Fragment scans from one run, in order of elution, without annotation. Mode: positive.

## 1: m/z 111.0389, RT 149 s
large (above 33% of base peak): 88.0043 88.0226 97.0286 99.0136
medium (8-33%): 87.0057 102.0360 109.0346
small (below 8%): 96.0084

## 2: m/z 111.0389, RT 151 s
large (above 33% of base peak): 79.0168 87.0045 88.0232 92.9510 97.0277 99.0113 100.0233 100.0262 100.0340
medium (8-33%): 88.9880 89.0255 90.0074 109.0365
small (below 8%): 80.0867

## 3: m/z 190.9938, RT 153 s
large (above 33% of base peak): 121.9694 166.9775 167.9765
medium (8-33%): 87.0445 98.9625 105.9774 106.9655 126.9518 130.0862 131.9752 135.9422 143.9667 149.9703 168.9737

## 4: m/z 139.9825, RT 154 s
large (above 33% of base peak): 98.0036 111.9709 115.0379 116.9638 126.9623 139.9813
medium (8-33%): 82.0255 96.9574 113.0612 116.8856 136.9944

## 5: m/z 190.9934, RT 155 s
large (above 33% of base peak): 139.9845 149.9683 167.9782
medium (8-33%): 87.0537 98.9574 106.9766 110.9340 112.8731 119.0484 130.0851 155.9626 168.9767 169.9910 182.0001

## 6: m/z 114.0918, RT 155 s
large (above 33% of base peak): 114.0911
medium (8-33%): 113.0908 113.9636 114.0549

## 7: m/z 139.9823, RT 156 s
large (above 33% of base peak): 116.9654 139.9814
medium (8-33%): 80.9413 82.0251 95.9771 97.0278 98.9546 115.9684 117.0232
small (below 8%): 85.9074 114.9761

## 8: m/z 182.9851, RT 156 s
large (above 33% of base peak): 97.9670 126.0297 141.9586 159.9698
medium (8-33%): 98.9704 113.9614 116.9823 139.9844 142.0029 143.9809 157.1442 158.9864 160.9781 162.0013

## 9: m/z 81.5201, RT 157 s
large (above 33% of base peak): 79.0168

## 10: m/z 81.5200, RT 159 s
large (above 33% of base peak): 79.0201

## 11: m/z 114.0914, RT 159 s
large (above 33% of base peak): 114.0904
medium (8-33%): 85.0141

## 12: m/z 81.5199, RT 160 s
large (above 33% of base peak): 79.0168

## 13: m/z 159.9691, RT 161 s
large (above 33% of base peak): 97.9683 100.9284 101.9517 119.9710 122.9642 133.0693 133.9952 136.9433 137.9901 139.0523 141.0971 141.9581 149.9876
medium (8-33%): 151.9762

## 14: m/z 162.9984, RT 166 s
large (above 33% of base peak): 120.0229 138.9769 139.9813 140.0501 145.9532 149.9816 162.9989
medium (8-33%): 84.9600 126.0207 127.0830 140.9800 143.9950 149.0633 151.0384

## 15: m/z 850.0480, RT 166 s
large (above 33% of base peak): 329.1420 345.3777 351.3857 370.8183 431.9564 482.2881 530.0513 563.9642 564.9562 609.2883 639.3508 672.7802 807.9918 850.0530

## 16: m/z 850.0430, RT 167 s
large (above 33% of base peak): 172.1013 228.9675 246.9238 305.9226 317.9346 523.9637 675.9748 710.5706 732.4927 735.7194 735.7787 762.6447 808.0009 850.0457

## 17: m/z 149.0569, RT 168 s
large (above 33% of base peak): 110.0059 131.9246 132.0050 149.0608
medium (8-33%): 105.0358 130.0066

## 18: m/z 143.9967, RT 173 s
large (above 33% of base peak): 84.9618 104.0094 143.9999
medium (8-33%): 85.0617 98.9723 98.9881 99.0475 117.9756 118.9668 122.0177 122.1385 125.9845 132.0390 137.9826

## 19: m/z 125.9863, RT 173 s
large (above 33% of base peak): 84.9614 102.9698 124.0244
medium (8-33%): 83.0512 102.9314

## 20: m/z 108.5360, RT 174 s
large (above 33% of base peak): 87.0032 88.0210 96.0062 98.0134

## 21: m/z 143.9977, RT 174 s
large (above 33% of base peak): 84.9607 98.9882 99.0475 117.9973 121.0337 122.0178 125.9841 140.9788

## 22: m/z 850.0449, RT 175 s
large (above 33% of base peak): 655.9712 807.9975 809.0157
medium (8-33%): 107.9658 250.9204 352.8186 361.8988 365.9875 451.9635 580.4626 609.5098 675.9713 810.0069 850.0429

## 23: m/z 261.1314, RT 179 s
large (above 33% of base peak): 261.1327
medium (8-33%): 138.9254 172.0963 177.9352 191.0110 193.0194 196.9756 197.0007 197.0203 220.0224 227.1332 233.0866 236.9911 259.1178

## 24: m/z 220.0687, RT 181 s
large (above 33% of base peak): 143.9928 158.0752 162.0063 178.9951 194.0595 196.0059 196.9757 200.9495 207.9770 220.0686
medium (8-33%): 101.9555 178.9552 179.9993 197.9760

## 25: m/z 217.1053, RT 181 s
large (above 33% of base peak): 217.1059
medium (8-33%): 116.0059 155.1046 175.0905 177.0056 177.9353 186.9307 194.9607 195.0356 196.0170 198.9563 210.9638 211.2036 212.9558

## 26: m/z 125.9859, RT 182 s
large (above 33% of base peak): 84.9600 102.9698 106.0429 107.0588 108.0485 109.1030 123.0345

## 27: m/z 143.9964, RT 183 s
large (above 33% of base peak): 80.9449 84.0472 84.9599 93.1217 102.0158 116.9716 122.0185 125.0941 125.9137 125.9829 128.9684 132.9981 143.9977

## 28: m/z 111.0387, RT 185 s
large (above 33% of base peak): 87.0036 96.0096 97.0122 97.0272 98.0214
medium (8-33%): 79.0157 88.0204

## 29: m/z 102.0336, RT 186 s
large (above 33% of base peak): 79.0176 88.0227 97.0288
medium (8-33%): 91.0269 100.0334
small (below 8%): 82.8936 84.9574 87.9836 89.0273 90.9871

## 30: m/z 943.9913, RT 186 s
large (above 33% of base peak): 349.0417 507.9942 550.8543 556.1961 595.7606 615.5864 651.7320 681.7211 693.7914 766.8403 801.7379 825.3848 837.2509 943.9986

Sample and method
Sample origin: Homo sapiens
MS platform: maXis
Preparation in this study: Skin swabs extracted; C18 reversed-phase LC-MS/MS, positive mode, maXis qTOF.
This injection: method: C18 reversed-phase, positive mode, maXis; material: skin swab
Dataset: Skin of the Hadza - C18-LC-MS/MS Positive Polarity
